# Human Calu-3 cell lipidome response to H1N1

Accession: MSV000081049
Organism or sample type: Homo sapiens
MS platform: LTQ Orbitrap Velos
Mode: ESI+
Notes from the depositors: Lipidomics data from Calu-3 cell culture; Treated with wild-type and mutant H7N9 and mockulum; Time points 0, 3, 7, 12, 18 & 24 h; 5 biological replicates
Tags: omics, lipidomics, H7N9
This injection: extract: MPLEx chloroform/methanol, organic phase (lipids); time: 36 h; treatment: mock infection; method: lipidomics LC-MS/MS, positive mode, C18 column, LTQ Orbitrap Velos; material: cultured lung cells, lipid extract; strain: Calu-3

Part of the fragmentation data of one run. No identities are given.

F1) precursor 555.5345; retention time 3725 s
313.310: 19.2
488.670: 5.2
511.511: 4.3
537.630: 100.0
547.324: 8.9

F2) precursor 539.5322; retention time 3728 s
101.878: 9.1
226.044: 70.7
311.232: 15.2
317.204: 33.5
373.692: 19.9
433.300: 16.1
455.369: 100.0
458.433: 34.0
483.131: 43.2
508.009: 21.6
521.675: 90.3
527.390: 46.1

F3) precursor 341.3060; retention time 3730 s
95.104: 23.8
112.031: 4.1
125.105: 5.0
165.211: 3.7
193.207: 5.4
249.263: 13.6
267.312: 41.2
285.277: 100.0
323.388: 4.0

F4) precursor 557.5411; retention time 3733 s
190.229: 28.9
249.862: 9.5
373.026: 84.8
383.253: 31.0
419.454: 22.2
483.296: 100.0
522.595: 22.3
529.355: 35.4
540.390: 50.2

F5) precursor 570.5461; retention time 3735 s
135.100: 27.8
163.027: 55.3
303.809: 44.7
396.966: 35.5
465.110: 46.9
542.450: 62.3
552.053: 100.0

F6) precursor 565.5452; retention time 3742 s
149.187: 57.8
209.228: 26.2
224.158: 37.2
239.214: 100.0
307.353: 81.3
308.172: 97.5
309.674: 91.2
323.257: 46.1
425.446: 35.6
426.500: 27.6
430.241: 13.9
454.667: 26.3
505.134: 48.5
522.293: 66.5
545.119: 19.7
563.277: 59.5

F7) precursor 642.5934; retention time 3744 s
314.139: 10.1
339.379: 11.9
340.254: 51.5
341.302: 19.8
342.278: 19.5
343.254: 27.3
368.331: 10.1
369.331: 21.3
383.313: 17.2
397.351: 11.5
453.453: 9.6
495.504: 8.3
537.463: 19.6
586.662: 8.6
607.570: 87.5
624.553: 76.4
625.532: 100.0
626.203: 9.6

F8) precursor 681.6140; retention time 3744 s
341.313: 20.2
367.404: 27.6
383.289: 39.6
395.440: 19.8
397.269: 24.4
408.457: 24.9
409.501: 22.8
426.495: 31.3
465.440: 27.9
537.476: 24.0
557.435: 21.3
584.646: 22.1
621.607: 26.5
623.617: 21.8
625.473: 25.2
645.531: 29.4
663.647: 100.0
664.495: 50.9

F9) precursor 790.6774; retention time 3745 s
184.139: 56.0
187.104: 10.0
264.326: 41.7
350.403: 48.4
364.440: 40.2
666.736: 100.0
748.586: 19.9
773.314: 71.4
780.104: 32.7

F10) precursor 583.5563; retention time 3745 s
177.170: 28.7
200.207: 14.9
227.226: 20.9
251.777: 10.0
396.305: 19.5
411.484: 11.6
440.156: 18.1
448.155: 17.6
465.494: 16.0
472.396: 54.5
541.343: 13.8
565.495: 100.0
566.609: 42.9

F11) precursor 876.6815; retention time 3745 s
184.043: 100.0
464.455: 6.7
465.448: 5.2
475.381: 3.6
603.543: 4.2
638.590: 7.9
684.787: 4.3
693.646: 6.3
694.685: 3.9
696.688: 6.6
714.578: 11.9
802.977: 5.1
816.832: 8.5
817.741: 29.8
833.411: 3.8
858.620: 49.2
859.467: 8.8
860.827: 5.8

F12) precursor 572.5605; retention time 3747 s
228.119: 25.8
261.012: 82.0
270.225: 58.7
405.271: 100.0
420.910: 29.7
495.490: 33.1
514.555: 53.8
537.742: 77.3
544.260: 33.3
554.545: 30.3
